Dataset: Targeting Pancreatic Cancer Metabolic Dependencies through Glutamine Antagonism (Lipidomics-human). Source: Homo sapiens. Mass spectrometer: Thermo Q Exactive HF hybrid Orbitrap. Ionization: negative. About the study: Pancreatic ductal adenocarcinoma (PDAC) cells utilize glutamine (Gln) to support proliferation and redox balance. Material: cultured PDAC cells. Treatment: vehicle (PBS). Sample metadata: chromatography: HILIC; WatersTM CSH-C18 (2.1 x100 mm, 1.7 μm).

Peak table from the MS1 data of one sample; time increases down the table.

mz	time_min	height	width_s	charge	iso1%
330.8406	14.85	2.0e5	12	-	-
259.8385	14.85	1.4e5	10	-	-
79.9561	14.85	1.3e5	11	-	-
196.8844	14.87	2.5e5	12	-	-
232.8734	14.87	1.3e5	14	-	-
173.0082	14.89	9.0e5	12	1	2
152.9165	14.89	5.6e5	25	-	-
96.9421	14.89	1.8e5	8	-	-
129.0181	14.91	5.2e5	12	1	2
85.0283	14.91	1.8e5	12	-	-
111.0074	14.91	1.4e5	9	-	-
96.9761	14.94	3.5e5	7	-	-
111.0075	14.94	1.2e5	12	-	-
194.9052	14.98	9.3e5	419	-	-
96.9421	14.98	1.3e5	5	-	-
192.9096	14.98	1.2e5	20	-	-
96.9758	15.03	1.1e5	10	-	-
191.0190	15.56	4.0e5	61	1	3
166.0535	15.70	1.4e5	577	-	-
96.9684	15.88	2.6e5	391	-	-
78.9579	16.44	1.9e5	395	-	-
302.0517	17.11	6.8e5	14	1	6
320.0622	17.13	6.7e5	14	1	6
256.8899	19.00	1.3e5	487	-	-
164.9386	19.03	1.8e5	473	-	-
238.8913	19.35	4.8e5	18	-	-
172.9571	19.37	6.1e5	395	-	-
145.0972	19.40	5.6e5	27	1	2
153.1115	19.44	4.3e5	24	-	-
154.9464	19.49	2.4e5	49	-	-
318.8574	19.82	1.5e5	18	-	-
173.1036	20.41	2.1e5	21	1	3
138.0923	20.44	1.4e5	21	-	-
183.1119	20.46	9.1e5	26	-	-
235.9040	23.72	1.1e5	64	-	-
146.9648	24.41	1.3e5	48	-	-
364.8723	24.57	1.2e5	41	1	4
156.9420	24.70	1.2e6	57	-	-
196.9348	24.70	2.4e5	37	-	-
228.8694	24.73	1.7e5	6	-	-
162.9960	24.77	4.9e5	10	-	-
222.9141	24.79	6.4e5	40	1	2
77.7533	24.79	1.1e5	5	-	-
228.8682	24.81	3.6e5	9	-	-
122.9415	24.81	3.5e5	9	-	-
122.9903	24.81	2.7e5	8	-	-
228.9922	24.81	2.7e5	8	-	-
188.8911	24.81	1.9e5	9	-	-
188.9842	24.81	1.4e5	8	-	-
189.9418	24.81	1.3e5	18	-	-
121.4858	24.81	1.2e5	9	-	-
162.9211	24.84	6.4e5	9	-	-
344.8761	24.84	1.3e5	40	-	-
121.4868	24.86	1.3e5	13	-	-
121.5312	24.86	1.3e5	5	-	-
121.5093	24.86	1.1e5	14	-	-
77.7544	24.86	1.1e5	7	-	-
77.7768	24.86	1.0e5	11	-	-
100.9843	24.88	3.4e6	33	-	-
140.9769	24.88	3.2e6	31	-	-
166.9563	24.88	2.5e6	24	1	1
184.9671	24.88	6.0e5	37	-	-
312.9133	24.88	4.4e5	21	1	5
77.7780	24.88	1.2e5	9	-	-
394.8497	24.88	1.1e5	24	-	-
162.9590	24.90	4.1e7	21	1	0
228.9312	24.90	2.7e7	21	1	2
122.9663	24.90	1.8e7	24	1	0
188.9384	24.90	1.2e7	22	-	-
334.8957	24.90	1.0e7	18	1	2
294.9031	24.90	9.1e6	18	1	2
268.9240	24.90	8.4e6	18	1	1
400.8673	24.90	7.1e6	17	1	3
440.8595	24.90	2.0e6	16	1	3
206.9491	24.90	1.5e6	26	1	1
347.8849	24.90	1.2e6	16	1	3
367.8810	24.90	1.1e6	14	1	3
506.8302	24.90	7.0e5	16	1	5
612.7942	24.90	4.1e5	18	1	7
546.8229	24.90	3.2e5	16	1	6
328.8781	24.90	2.6e5	26	-	-
272.9209	24.90	1.6e5	21	-	-
434.8421	24.90	1.1e5	22	-	-
77.7555	24.90	1.1e5	4	-	-
121.5105	24.90	1.0e5	8	-	-
480.8514	24.90	1.0e5	13	-	-
80.0105	24.92	7.4e5	27	-	-
202.9518	24.92	6.1e5	19	-	-
96.9869	24.92	5.8e5	24	-	-
145.9821	24.92	4.4e5	18	-	-
314.8989	24.92	1.8e5	14	-	-
77.7774	24.92	1.3e5	9	-	-
311.8904	24.92	1.2e5	25	-	-
121.5320	24.92	1.2e5	13	-	-
262.9067	24.94	5.0e5	30	1	3
291.8943	24.94	1.7e5	22	-	-
121.4878	24.94	1.4e5	13	-	-
77.7548	24.94	1.1e5	9	-	-
121.5328	24.94	1.1e5	9	-	-
190.9540	24.97	1.3e5	21	-	-
